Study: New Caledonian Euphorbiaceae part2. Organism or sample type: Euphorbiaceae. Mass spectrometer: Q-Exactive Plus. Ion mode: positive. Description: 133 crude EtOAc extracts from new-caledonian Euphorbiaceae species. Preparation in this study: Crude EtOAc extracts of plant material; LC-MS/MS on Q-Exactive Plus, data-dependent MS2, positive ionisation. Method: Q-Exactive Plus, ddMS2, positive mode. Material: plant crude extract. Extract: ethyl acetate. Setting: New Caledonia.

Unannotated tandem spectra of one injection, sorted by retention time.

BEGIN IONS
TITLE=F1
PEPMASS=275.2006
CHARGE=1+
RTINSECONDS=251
55.0549 20
67.0547 23
69.0704 21
79.0547 25
81.0703 41
91.0546 45
93.0701 31
95.0857 32
105.0699 80
107.0858 40
119.0855 71
121.1011 22
131.0855 26
133.1012 86
145.1006 33
147.1167 82
159.1164 24
275.2000 100
END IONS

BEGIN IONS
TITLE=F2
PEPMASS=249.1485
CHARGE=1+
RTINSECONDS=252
69.0703 8
95.0860 13
113.0235 30
119.0857 7
121.1013 30
123.1168 19
137.0596 11
147.1165 31
153.0542 8
161.1318 10
179.0701 33
189.1272 17
193.0859 8
207.1377 69
208.9435 6
226.9270 8
231.1372 15
249.1481 100
END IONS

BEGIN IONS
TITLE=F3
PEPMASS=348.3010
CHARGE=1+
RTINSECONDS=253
60.0563 100
69.0705 23
72.0562 11
79.0547 4
81.0704 47
93.0702 19
95.0859 12
107.0857 11
109.1015 5
135.1169 16
194.1651 32
196.1808 12
212.1759 6
330.2902 10
348.3008 13
END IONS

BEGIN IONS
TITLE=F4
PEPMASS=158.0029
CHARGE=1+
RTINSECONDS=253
55.9351 18
74.9381 6
78.9975 20
97.0080 27
102.0917 5
106.9922 100
115.9643 17
117.9597 11
125.0026 90
128.9508 24
135.9453 10
146.9613 6
END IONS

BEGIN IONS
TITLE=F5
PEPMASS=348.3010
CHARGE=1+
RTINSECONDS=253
60.0563 100
69.0705 24
72.0562 11
81.0704 50
82.0737 5
93.0703 19
95.0859 11
107.0858 11
135.1169 13
194.1651 25
195.1685 6
196.1808 9
212.1756 5
330.2900 6
348.3008 7
END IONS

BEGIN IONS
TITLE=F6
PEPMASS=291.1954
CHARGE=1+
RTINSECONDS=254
55.0550 18
57.0342 25
67.0549 20
79.0548 23
81.0703 29
91.0545 20
95.0860 25
107.0858 28
109.0651 39
117.0695 18
119.0857 26
131.0856 28
135.0805 100
145.1010 24
149.0960 19
217.1575 17
235.0084 25
291.1945 17
END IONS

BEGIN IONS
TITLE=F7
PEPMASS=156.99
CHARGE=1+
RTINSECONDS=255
74.9380 22
78.9975 18
92.9484 6
97.0079 29
106.9922 91
115.9642 73
125.0026 100
126.9556 4
133.9746 12
END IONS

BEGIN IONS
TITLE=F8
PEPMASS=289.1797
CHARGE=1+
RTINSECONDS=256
93.0703 5
109.0648 14
119.0856 8
121.1011 25
135.0806 8
149.0597 100
149.0961 16
151.0750 9
173.0958 8
177.0909 11
187.1115 8
189.1263 14
191.1071 19
192.1141 11
213.1273 4
229.1585 11
271.1688 35
289.1798 20
END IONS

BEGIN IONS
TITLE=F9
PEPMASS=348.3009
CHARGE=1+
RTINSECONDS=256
60.0563 100
69.0705 23
72.0561 11
81.0703 48
93.0703 19
95.0858 12
107.0857 13
109.1013 5
135.1166 14
137.1329 4
194.1650 33
196.1807 11
212.1755 5
330.2897 11
348.3008 14
END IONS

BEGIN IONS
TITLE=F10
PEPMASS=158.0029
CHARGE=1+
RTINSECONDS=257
55.9351 16
74.9381 7
78.9976 20
97.0080 25
106.9922 100
115.9643 18
117.9597 11
125.0026 82
128.9508 22
135.9453 11
146.9612 5
END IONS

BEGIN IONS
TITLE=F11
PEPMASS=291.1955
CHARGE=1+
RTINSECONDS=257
55.0549 25
57.0342 27
67.0548 29
79.0547 38
81.0704 52
91.0546 26
93.0702 30
95.0496 22
105.0701 23
107.0857 32
109.0650 54
117.0701 30
119.0856 51
131.0857 38
135.0805 100
145.1011 36
147.0803 35
149.0961 27
END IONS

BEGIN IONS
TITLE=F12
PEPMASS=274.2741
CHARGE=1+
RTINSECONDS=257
57.0705 3
70.0657 3
71.0861 2
81.0704 2
88.0761 11
91.0546 2
93.0702 2
102.0916 3
105.0702 4
106.0865 10
119.0856 3
133.1011 4
145.1009 2
147.1167 3
159.1163 2
191.1067 2
256.2634 11
274.2737 100
END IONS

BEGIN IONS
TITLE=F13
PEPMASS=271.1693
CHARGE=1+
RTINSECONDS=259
57.0342 6
79.0549 5
81.0703 8
93.0704 5
95.0858 7
107.0857 5
117.0700 6
119.0858 8
121.1015 5
135.0805 7
145.1012 6
159.0804 100
160.0838 7
173.0960 8
185.0960 12
211.1116 6
215.1425 5
271.1691 66
END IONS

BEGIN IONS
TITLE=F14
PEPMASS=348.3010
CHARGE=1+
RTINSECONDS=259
60.0563 100
69.0705 17
72.0562 8
79.0547 4
81.0704 33
93.0703 19
95.0860 10
107.0858 19
109.1014 5
135.1169 4
196.1808 16
212.1757 10
348.3008 10
END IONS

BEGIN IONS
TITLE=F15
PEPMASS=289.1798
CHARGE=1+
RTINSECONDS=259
55.0549 7
57.0342 20
67.0548 6
79.0547 6
81.0704 6
93.0701 5
97.1017 5
107.0494 7
109.0650 6
109.1017 5
119.0856 11
121.0649 6
135.0803 10
147.0804 8
159.0804 25
233.1536 8
271.1689 14
289.1795 100
END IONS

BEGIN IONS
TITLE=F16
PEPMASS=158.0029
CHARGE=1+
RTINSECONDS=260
55.9351 17
74.9381 6
78.9975 20
97.0080 25
106.9922 100
115.9643 16
117.9597 11
125.0026 83
128.9508 23
135.9453 11
146.9613 5
END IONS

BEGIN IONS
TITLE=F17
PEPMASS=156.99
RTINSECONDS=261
74.9381 24
78.9976 18
92.9485 8
97.0080 30
106.9923 95
115.9643 82
125.0027 100
133.9747 13
END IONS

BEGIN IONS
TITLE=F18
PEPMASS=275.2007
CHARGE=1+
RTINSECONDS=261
55.0550 20
67.0549 22
69.0706 24
79.0547 24
81.0705 34
91.0546 45
93.0703 41
95.0860 35
105.0702 76
107.0857 32
119.0858 83
131.0856 25
133.1013 75
145.1012 28
147.1168 85
159.1168 36
161.1325 30
275.2004 100
END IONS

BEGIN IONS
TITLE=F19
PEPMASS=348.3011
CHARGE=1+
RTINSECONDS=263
60.0563 100
67.0548 5
69.0705 20
72.0562 10
81.0704 38
85.0653 44
93.0704 22
95.0857 11
107.0859 13
109.1014 5
135.1167 14
194.1651 21
196.1810 17
212.1760 5
330.2901 8
348.3007 13
END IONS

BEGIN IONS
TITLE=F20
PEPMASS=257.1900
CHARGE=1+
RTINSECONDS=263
95.0859 10
107.0859 13
109.1015 10
119.0859 14
121.1015 100
135.0806 17
143.0855 13
145.1014 17
157.1013 16
159.1169 15
171.1168 10
173.1325 24
197.1327 10
199.1482 34
213.1639 12
215.1795 10
239.1798 13
257.1901 48
END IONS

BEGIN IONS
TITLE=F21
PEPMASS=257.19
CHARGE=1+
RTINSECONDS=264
93.0703 12
95.0859 12
105.0702 12
107.0858 15
109.1014 13
119.0857 15
121.1014 100
122.1047 17
135.0805 17
145.1012 16
157.1012 19
159.1169 14
173.1325 24
199.1482 40
200.1516 11
213.1639 11
239.1796 12
257.1899 40
END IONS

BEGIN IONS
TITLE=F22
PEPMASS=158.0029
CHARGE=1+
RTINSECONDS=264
55.9351 17
74.9381 7
76.9335 4
78.9975 20
97.0079 26
106.9922 100
115.9643 19
117.9597 12
125.0026 85
128.9508 21
135.9453 11
142.0777 4
146.9612 5
END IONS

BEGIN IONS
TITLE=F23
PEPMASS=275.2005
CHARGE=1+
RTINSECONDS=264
81.0704 34
93.0703 52
95.0859 67
105.0702 50
107.0858 58
119.0857 60
121.1014 56
131.0856 37
133.1012 75
135.0805 39
137.0961 33
145.1012 45
147.1169 48
157.1012 43
159.1168 62
173.1325 100
235.1691 84
275.2003 50
END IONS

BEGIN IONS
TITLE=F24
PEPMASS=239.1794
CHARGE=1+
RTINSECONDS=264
69.0705 11
81.0703 11
95.0859 14
119.0857 25
133.1012 17
145.1012 10
155.0854 10
157.1011 15
159.1164 11
169.1011 35
171.1167 12
183.1167 62
184.1222 9
197.1324 64
210.1400 13
211.1474 14
224.1557 18
239.1792 100
END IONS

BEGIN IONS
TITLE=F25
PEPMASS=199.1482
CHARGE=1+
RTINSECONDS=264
69.0704 4
74.0970 7
93.0703 12
105.0702 12
106.9923 5
107.0859 5
119.0857 14
125.0027 6
128.9509 7
142.0773 5
143.0855 31
156.0932 5
157.1012 52
158.1049 4
170.1088 7
171.1167 20
184.1247 14
199.1481 100
END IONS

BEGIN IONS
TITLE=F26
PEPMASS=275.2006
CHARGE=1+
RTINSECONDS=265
93.0703 26
95.0860 47
105.0701 33
107.0859 36
109.1014 23
119.0858 55
121.1014 44
131.0856 34
133.1012 59
135.0806 37
137.0965 22
145.1012 40
147.1169 40
157.1010 49
159.1169 56
173.1324 100
199.1481 31
275.2002 51
END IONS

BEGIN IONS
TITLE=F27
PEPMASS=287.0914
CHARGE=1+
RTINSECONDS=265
272.0678 100
273.0711 10
287.0912 19
END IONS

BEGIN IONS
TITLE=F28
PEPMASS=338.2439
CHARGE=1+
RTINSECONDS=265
60.0563 5
93.0703 7
98.0969 30
140.1183 100
168.1128 4
170.1289 6
278.2227 39
280.2016 5
306.2180 5
END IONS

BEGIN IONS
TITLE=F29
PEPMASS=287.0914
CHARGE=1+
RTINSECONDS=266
272.0677 100
273.0710 32
287.0911 16
END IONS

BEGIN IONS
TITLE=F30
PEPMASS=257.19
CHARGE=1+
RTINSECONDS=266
95.0859 13
107.0860 16
119.0859 18
121.1014 100
135.0804 22
143.0855 14
145.1013 28
157.1010 25
159.1170 20
171.1168 14
173.1324 30
183.1169 16
199.1480 38
201.1276 11
213.1644 13
215.1792 12
239.1795 15
257.1898 51
END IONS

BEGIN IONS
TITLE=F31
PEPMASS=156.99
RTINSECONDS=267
74.9381 27
78.9976 17
92.9485 9
97.0080 30
106.9923 95
115.9643 94
125.0026 100
133.9747 14
END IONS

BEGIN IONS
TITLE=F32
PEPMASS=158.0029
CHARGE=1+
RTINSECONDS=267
55.9351 16
74.9381 8
78.9975 20
97.0079 26
102.0917 5
106.9922 100
115.9642 19
117.9597 11
125.0026 87
128.9508 21
135.9453 10
146.9613 5
END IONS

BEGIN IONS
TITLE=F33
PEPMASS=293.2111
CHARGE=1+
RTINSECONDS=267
55.0549 34
67.0547 49
69.0704 89
79.0548 44
81.0703 74
93.0704 65
95.0495 94
95.0859 67
105.0699 53
107.0859 100
109.1013 57
119.0855 49
121.1010 36
133.1012 62
147.1166 35
149.0958 34
151.1119 67
275.1999 49
END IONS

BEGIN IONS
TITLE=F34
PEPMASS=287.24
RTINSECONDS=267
272.0675 100
273.0709 12
END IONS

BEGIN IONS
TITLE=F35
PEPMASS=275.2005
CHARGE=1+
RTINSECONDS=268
55.0549 20
69.0704 22
79.0547 21
81.0703 34
83.0860 23
91.0545 44
93.0703 31
95.0859 31
105.0701 87
107.0857 26
119.0856 80
131.0855 26
133.1012 97
145.1010 32
147.1167 97
159.1167 39
161.1322 34
275.2001 100
END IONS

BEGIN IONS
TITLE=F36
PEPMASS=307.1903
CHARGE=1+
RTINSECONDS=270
55.0549 12
57.0342 21
67.0548 11
81.0703 16
83.0496 68
91.0545 8
93.0702 15
95.0858 12
105.0702 9
107.0493 9
107.0860 9
111.0442 100
119.0856 12
131.0854 9
133.1012 8
135.0804 9
147.0803 12
289.1791 9
END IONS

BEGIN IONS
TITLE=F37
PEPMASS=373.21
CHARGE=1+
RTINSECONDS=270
294.9547 16
337.2343 23
343.0811 100
344.0844 10
358.1038 22
END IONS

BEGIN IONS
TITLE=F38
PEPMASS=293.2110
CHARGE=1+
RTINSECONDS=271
55.0549 25
67.0548 34
71.0861 73
79.0547 25
81.0704 39
83.0860 27
91.0547 23
93.0703 37
95.0495 32
95.0859 37
99.0807 39
107.0858 37
133.1011 24
149.0959 22
151.1117 100
161.0959 26
163.1115 35
177.1272 51
END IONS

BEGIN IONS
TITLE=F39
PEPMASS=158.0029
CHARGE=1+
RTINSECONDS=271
55.9351 15
74.9381 7
76.9335 4
78.9975 20
97.0079 27
106.9922 100
115.9642 20
117.9597 12
125.0026 88
128.9508 21
135.9453 9
146.9612 5
END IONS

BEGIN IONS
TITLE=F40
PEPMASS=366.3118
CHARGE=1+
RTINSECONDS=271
60.0563 9
69.0705 55
72.0562 75
81.0704 76
93.0703 11
95.0859 22
107.0860 9
109.1013 4
123.1169 7
128.0817 7
135.1169 16
137.1327 7
152.1435 11
194.1652 24
212.1756 50
230.1861 100
231.1886 6
366.3109 35
END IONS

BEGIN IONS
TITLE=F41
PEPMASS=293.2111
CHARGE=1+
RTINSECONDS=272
67.0548 36
71.0861 72
79.0547 34
81.0704 54
83.0861 28
91.0546 29
93.0703 43
95.0495 30
95.0859 47
99.0807 27
107.0858 45
119.0856 29
121.1013 25
133.1010 27
151.1117 100
161.0961 29
163.1116 33
177.1273 44
END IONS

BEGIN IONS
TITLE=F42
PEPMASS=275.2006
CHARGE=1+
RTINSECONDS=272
55.0550 23
67.0548 27
69.0705 21
79.0547 24
81.0704 38
91.0547 49
93.0703 32
95.0859 36
105.0702 85
107.0858 31
119.0857 83
131.0856 25
133.1012 100
145.1012 29
147.1167 73
159.1169 38
161.1324 22
275.2005 95
END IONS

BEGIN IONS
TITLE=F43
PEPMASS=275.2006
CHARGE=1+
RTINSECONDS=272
55.0549 26
67.0548 39
69.0705 31
79.0548 40
81.0704 61
91.0546 50
93.0703 69
95.0859 44
105.0702 76
107.0858 50
119.0857 75
121.1013 49
133.1012 100
135.1169 38
145.1011 34
147.1168 61
159.1168 30
275.2003 61
END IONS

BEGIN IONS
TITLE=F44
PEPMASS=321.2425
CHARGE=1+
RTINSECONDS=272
69.0704 78
81.0704 100
85.0652 72
93.0703 71
95.0859 93
105.0700 40
107.0859 72
109.1014 85
119.0857 45
121.1014 68
123.1169 60
133.1010 47
135.1167 60
147.1166 49
149.1325 39
159.1165 40
285.2209 79
303.2326 42
END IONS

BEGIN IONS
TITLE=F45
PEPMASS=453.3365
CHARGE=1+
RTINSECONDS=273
81.0704 38
95.0858 52
107.0858 61
109.1012 38
119.0856 77
121.1012 55
133.1012 55
145.1011 44
147.1172 37
159.1167 58
161.1323 41
173.1325 38
175.1481 40
187.1481 58
189.1635 90
201.1635 100
213.1641 37
215.1792 35
END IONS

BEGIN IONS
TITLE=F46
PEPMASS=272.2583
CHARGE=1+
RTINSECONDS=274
57.0706 14
58.0658 30
71.0861 8
85.1015 4
95.0858 4
100.0760 27
104.0708 42
109.1014 5
131.0853 2
157.1011 2
254.2466 5
272.2581 100
END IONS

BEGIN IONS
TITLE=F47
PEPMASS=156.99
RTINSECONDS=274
74.9380 29
78.9975 18
92.9484 9
97.0079 30
106.9922 93
115.9642 95
125.0026 100
133.9746 15
END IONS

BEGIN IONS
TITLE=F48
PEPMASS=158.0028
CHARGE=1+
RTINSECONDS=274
55.9350 16
74.9380 9
76.9334 5
78.9974 21
97.0079 29
102.0916 4
106.9921 100
115.9641 22
117.9595 14
125.0025 99
128.9506 20
135.9452 10
146.9611 6
END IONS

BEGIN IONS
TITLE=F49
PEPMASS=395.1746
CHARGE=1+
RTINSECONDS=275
98.0967 100
182.1537 17
311.1163 53
312.1193 4
END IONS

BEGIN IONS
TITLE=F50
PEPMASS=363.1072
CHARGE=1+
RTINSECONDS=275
287.0545 7
289.0700 4
297.0388 7
305.0649 9
315.0493 58
316.0532 6
318.0373 5
319.0807 15
330.0729 12
333.0600 100
334.0634 10
348.0833 24
363.1069 59
END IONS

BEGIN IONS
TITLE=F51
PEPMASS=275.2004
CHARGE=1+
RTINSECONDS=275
55.0549 22
67.0548 22
69.0704 21
79.0546 20
81.0703 35
91.0546 44
93.0702 24
95.0858 26
105.0701 78
107.0857 28
119.0856 62
121.1013 19
131.0854 23
133.1011 100
145.1009 25
147.1166 65
159.1168 24
275.2002 77
END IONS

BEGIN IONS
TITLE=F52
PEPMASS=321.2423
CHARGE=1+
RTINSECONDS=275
69.0705 38
81.0703 49
93.0703 37
95.0858 70
107.0858 69
109.1013 64
119.0857 37
121.1014 43
123.1169 43
135.1168 49
175.1480 39
177.1270 36
203.1429 48
267.2100 34
273.2213 49
285.2214 70
303.2313 100
321.2411 40
END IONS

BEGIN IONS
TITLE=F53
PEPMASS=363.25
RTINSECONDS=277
287.0538 6
297.0391 8
305.0647 10
315.0495 59
316.0535 7
318.0370 4
319.0807 13
330.0728 13
333.0601 100
334.0633 12
348.0833 22
363.2502 24
END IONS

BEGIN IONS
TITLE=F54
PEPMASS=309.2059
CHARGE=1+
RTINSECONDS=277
57.0341 13
67.0547 11
81.0703 7
85.0652 19
93.0701 6
95.0494 22
95.0856 6
105.0698 5
107.0857 6
109.0649 16
113.0598 100
135.0805 22
217.1586 5
END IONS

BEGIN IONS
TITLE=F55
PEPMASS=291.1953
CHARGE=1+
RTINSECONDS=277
55.0185 11
57.0342 18
67.0548 9
79.0546 11
81.0704 13
91.0545 9
93.0702 15
95.0858 7
105.0701 9
107.0858 21
109.0650 49
117.0700 8
131.0856 15
135.0804 100
145.1012 9
149.0961 10
161.0959 8
217.1586 8
END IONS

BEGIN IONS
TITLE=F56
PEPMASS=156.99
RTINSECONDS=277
74.9380 31
78.9975 18
92.9484 9
97.0079 29
106.9922 95
115.9642 100
125.0025 100
133.9745 16
END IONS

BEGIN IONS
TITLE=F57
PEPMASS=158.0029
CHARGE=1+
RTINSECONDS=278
55.9351 15
74.9380 9
76.9334 5
78.9975 19
97.0079 26
106.9922 100
115.9642 22
117.9596 14
125.0025 88
128.9507 17
135.9453 8
146.9612 5
END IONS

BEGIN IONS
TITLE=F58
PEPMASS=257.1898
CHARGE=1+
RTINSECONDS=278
81.0704 22
95.0858 25
109.1011 23
119.0854 30
121.1013 96
131.0854 47
143.0856 28
145.1010 54
157.1009 43
159.1167 61
171.1172 27
173.1321 53
183.1165 33
185.1325 27
197.1322 30
199.1482 62
239.1792 38
257.1896 100
END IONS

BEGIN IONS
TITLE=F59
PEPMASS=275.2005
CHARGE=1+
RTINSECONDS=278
55.0549 28
67.0548 41
69.0704 33
79.0546 32
81.0703 63
91.0545 59
93.0702 54
95.0858 43
105.0701 98
107.0857 47
119.0856 99
121.1012 37
131.0856 32
133.1012 100
145.1010 35
147.1166 87
159.1167 37
275.2001 69
END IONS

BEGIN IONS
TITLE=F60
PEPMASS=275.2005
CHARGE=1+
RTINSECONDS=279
67.0548 36
69.0705 29
79.0546 24
81.0704 49
91.0546 50
93.0703 37
95.0859 37
105.0701 77
107.0857 34
119.0857 85
121.1014 26
131.0855 31
133.1012 100
145.1012 29
147.1167 84
159.1167 31
173.1324 23
275.2003 89
END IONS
